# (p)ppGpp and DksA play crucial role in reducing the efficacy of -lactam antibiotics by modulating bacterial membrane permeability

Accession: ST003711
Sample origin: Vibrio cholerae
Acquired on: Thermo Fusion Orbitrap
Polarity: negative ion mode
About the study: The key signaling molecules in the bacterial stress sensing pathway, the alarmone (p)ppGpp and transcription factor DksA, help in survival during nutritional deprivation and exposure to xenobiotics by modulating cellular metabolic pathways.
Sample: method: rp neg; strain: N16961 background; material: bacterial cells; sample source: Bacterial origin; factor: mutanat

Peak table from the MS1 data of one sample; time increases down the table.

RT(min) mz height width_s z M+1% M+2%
4.48 257.078 1.4e4 5 - - -
4.48 78.959 8.5e3 19 - - -
4.48 91.235 6.8e3 23 - - -
4.48 118.992 4.3e3 19 - - -
4.51 91.014 1.3e4 12 - - -
4.51 90.773 6.8e3 73 - - -
4.51 98.956 3.9e3 34 - - -
4.51 191.930 3.3e3 14 - - -
4.54 129.019 2.6e4 25 - - -
4.54 819.020 7.0e3 28 - - -
4.54 459.647 6.7e3 9 - - -
4.54 224.909 5.3e3 74 - - -
4.54 142.975 5.3e3 37 - - -
4.54 122.894 4.4e3 37 - - -
4.54 174.829 3.3e3 9 - - -
4.54 146.988 2.8e3 28 - - -
4.56 470.563 2.7e4 7 - - -
4.56 409.006 2.3e4 23 - - -
4.56 444.467 8.4e3 7 - - -
4.56 141.868 7.4e3 48 - - -
4.56 245.895 5.2e3 34 - - -
4.56 179.035 4.8e3 28 - - -
4.56 222.950 4.4e3 19 - - -
4.56 176.960 2.9e3 30 - - -
4.59 732.260 1.5e4 7 - - -
4.59 325.862 1.4e4 204 - - -
4.59 307.891 1.1e4 112 - - -
4.59 184.950 3.2e3 7 - - -
4.62 114.019 6.5e3 317 - - -
4.62 149.024 5.1e3 39 - - -
4.62 240.903 3.4e3 16 - - -
4.62 339.992 3.4e3 16 - - -
4.62 147.970 3.3e3 11 - - -
4.62 537.900 3.1e3 11 - - -
4.62 208.932 2.8e3 19 - - -
4.65 315.168 6.3e3 12 - - -
4.65 258.819 5.3e3 34 - - -
4.65 144.943 4.6e3 76 - - -
4.65 148.939 4.2e3 34 - - -
4.65 330.899 3.8e3 23 - - -
4.65 174.828 3.4e3 11 - - -
4.65 400.910 3.0e3 18 - - -
4.68 244.130 1.5e4 12 - - -
4.68 163.897 7.3e3 83 - - -
4.68 171.103 5.7e3 98 - - -
4.68 297.901 4.7e3 35 - - -
4.68 155.071 4.4e3 74 - - -
4.68 163.847 4.0e3 14 - - -
4.68 189.871 3.9e3 23 - - -
4.71 231.135 2.6e4 7 - - -
4.71 134.865 2.1e4 186 - - -
4.71 90.995 1.1e4 23 - - -
4.71 602.672 6.9e3 11 - - -
4.71 163.929 5.8e3 140 - - -
4.71 235.909 4.8e3 37 - - -
4.71 324.943 4.5e3 80 - - -
4.71 219.863 4.4e3 27 - - -
4.71 385.874 4.3e3 44 - - -
4.71 168.949 3.9e3 57 - - -
4.74 91.014 1.5e4 14 - - -
4.74 208.937 8.2e3 37 - - -
4.74 184.916 6.3e3 69 - - -
4.74 511.853 4.7e3 21 - - -
4.74 164.947 4.6e3 112 - - -
4.74 459.884 3.9e3 41 - - -
4.74 401.852 3.6e3 18 - - -
4.74 158.046 3.3e3 18 - - -
4.77 327.118 1.9e4 9 - - -
4.77 199.098 4.0e3 23 - - -
4.77 201.889 3.7e3 19 - - -
4.77 76.988 3.0e3 16 - - -
4.77 511.793 3.0e3 19 - - -
4.77 367.919 2.5e3 16 - - -
4.80 535.085 3.3e4 16 - - -
4.80 132.868 3.0e4 195 - - -
4.80 535.586 9.6e3 18 - - -
4.80 307.896 4.9e3 89 - - -
4.80 282.841 4.6e3 27 - - -
4.80 281.854 4.6e3 21 - - -
4.80 118.992 4.2e3 27 - - -
4.80 191.932 4.1e3 27 - - -
4.80 174.828 4.0e3 18 - - -
4.80 139.015 2.9e3 18 - - -
4.83 561.541 1.7e4 12 2 42 -
4.83 91.235 5.9e3 55 - - -
4.83 365.889 4.9e3 39 - - -
4.83 249.964 4.8e3 23 - - -
4.83 223.963 4.2e3 90 - - -
4.83 161.850 4.2e3 55 - - -
4.83 430.928 4.1e3 11 - - -
4.86 134.988 5.0e3 32 - - -
4.86 88.988 4.5e3 18 - - -
4.86 375.844 4.0e3 21 - - -
4.86 88.012 3.3e3 18 - - -
4.86 486.904 3.1e3 7 - - -
4.86 246.965 3.1e3 14 - - -
4.86 232.945 3.0e3 16 - - -
4.89 187.109 3.1e4 7 - - -
4.89 282.941 5.3e3 27 - - -
4.89 102.933 3.6e3 37 - - -
4.89 488.829 3.1e3 16 - - -
4.92 269.845 5.3e3 110 - - -
4.92 101.934 4.3e3 28 - - -
4.92 525.630 3.2e3 11 - - -
4.92 214.953 2.8e3 12 - - -
4.95 730.245 3.1e4 5 - - -
4.95 164.836 2.2e4 67 - - -
4.95 195.855 6.3e3 41 - - -
4.95 201.113 4.1e3 46 - - -
4.95 240.903 3.7e3 11 - - -
4.95 244.986 3.6e3 14 - - -
4.98 245.114 1.6e4 7 - - -
4.98 172.830 1.1e4 278 - - -
4.98 289.886 7.7e3 96 - - -
4.98 173.118 6.1e3 133 - - -
4.98 158.847 4.9e3 81 - - -
4.98 222.950 4.8e3 18 - - -
4.98 530.867 4.6e3 28 - - -
5.01 375.878 1.4e4 168 - - -
5.01 231.045 7.3e3 9 - - -
5.01 285.001 4.5e3 28 - - -
5.01 145.942 4.1e3 106 - - -
5.01 475.837 3.9e3 11 - - -
5.01 143.865 3.4e3 21 - - -
5.01 112.023 3.4e3 32 - - -
5.01 269.838 3.2e3 23 - - -
5.01 204.925 3.2e3 14 - - -
5.01 150.947 2.6e3 11 - - -
5.04 82.972 3.3e4 55 - - -
5.04 90.993 1.6e4 28 - - -
5.04 330.167 9.8e3 11 - - -
5.04 167.837 7.2e3 39 - - -
5.04 197.852 6.4e3 138 - - -
5.04 238.937 6.2e3 167 - - -
5.04 196.944 4.8e3 80 - - -
5.04 169.087 4.5e3 35 - - -
5.04 589.158 4.5e3 14 - - -
5.04 163.847 4.4e3 11 - - -
5.04 125.024 3.2e3 14 - - -
5.04 185.118 3.2e3 19 - - -
5.04 110.976 3.1e3 16 - - -
5.07 90.995 1.1e4 32 - - -
5.07 189.932 7.3e3 278 - - -
5.07 169.834 4.7e3 28 - - -
5.07 187.061 4.4e3 25 - - -
5.07 179.981 4.1e3 46 - - -
5.10 454.032 2.7e4 7 2 37 -
5.10 909.071 9.7e3 7 - - -
5.10 173.549 5.7e3 32 - - -
5.10 177.041 5.6e3 44 - - -
5.10 112.004 4.2e3 16 - - -
5.10 409.508 3.0e3 30 - - -
5.13 134.047 2.8e4 69 - - -
5.13 147.963 1.3e4 248 - - -
5.13 323.089 5.7e3 7 - - -
5.15 532.263 2.0e4 5 - - -
5.15 528.057 1.8e4 7 - - -
5.15 171.012 1.6e4 7 - - -
5.15 323.900 4.2e3 11 - - -
5.15 372.902 3.5e3 16 - - -
5.15 140.035 3.0e3 18 - - -
5.18 365.884 4.7e3 82 - - -
5.18 320.864 3.8e3 58 - - -
5.21 357.873 3.9e3 32 - - -
5.24 136.863 8.8e3 21 - - -
5.24 114.990 7.4e3 27 - - -
5.24 460.856 5.9e3 142 - - -
5.24 124.040 5.2e3 76 - - -
5.24 174.829 4.5e3 21 - - -
5.24 388.874 3.8e3 11 - - -
5.24 123.020 2.9e3 19 - - -
5.27 750.211 2.7e4 7 1 20 -
5.27 300.193 2.4e4 5 - - -
5.27 192.929 2.4e4 71 - - -
5.27 772.193 1.0e4 7 - - -
5.27 199.887 5.4e3 9 - - -
5.27 216.880 4.9e3 14 - - -
5.27 143.865 4.6e3 7 - - -
5.27 263.956 4.4e3 55 - - -
5.27 101.934 4.3e3 19 - - -
5.27 393.894 3.7e3 23 - - -
5.27 224.999 3.6e3 35 - - -
5.27 245.895 3.0e3 9 - - -
5.27 267.010 2.9e3 11 - - -
5.30 403.556 9.9e3 23 - - -
5.30 169.051 4.3e3 66 - - -
5.30 227.967 3.4e3 11 - - -
5.33 180.900 1.7e4 334 - - -
5.33 201.906 8.0e3 275 - - -
5.33 235.909 4.0e3 14 - - -
5.33 790.067 3.5e3 12 - - -
5.33 159.879 3.0e3 7 - - -
5.36 100.933 2.9e4 97 - - -
5.36 298.177 9.0e3 7 - - -
5.36 90.995 7.3e3 14 - - -
5.36 196.011 5.4e3 25 - - -
5.36 330.899 5.1e3 25 - - -
5.36 302.991 4.4e3 57 - - -
5.36 456.879 4.1e3 18 - - -
5.36 118.992 3.8e3 11 - - -
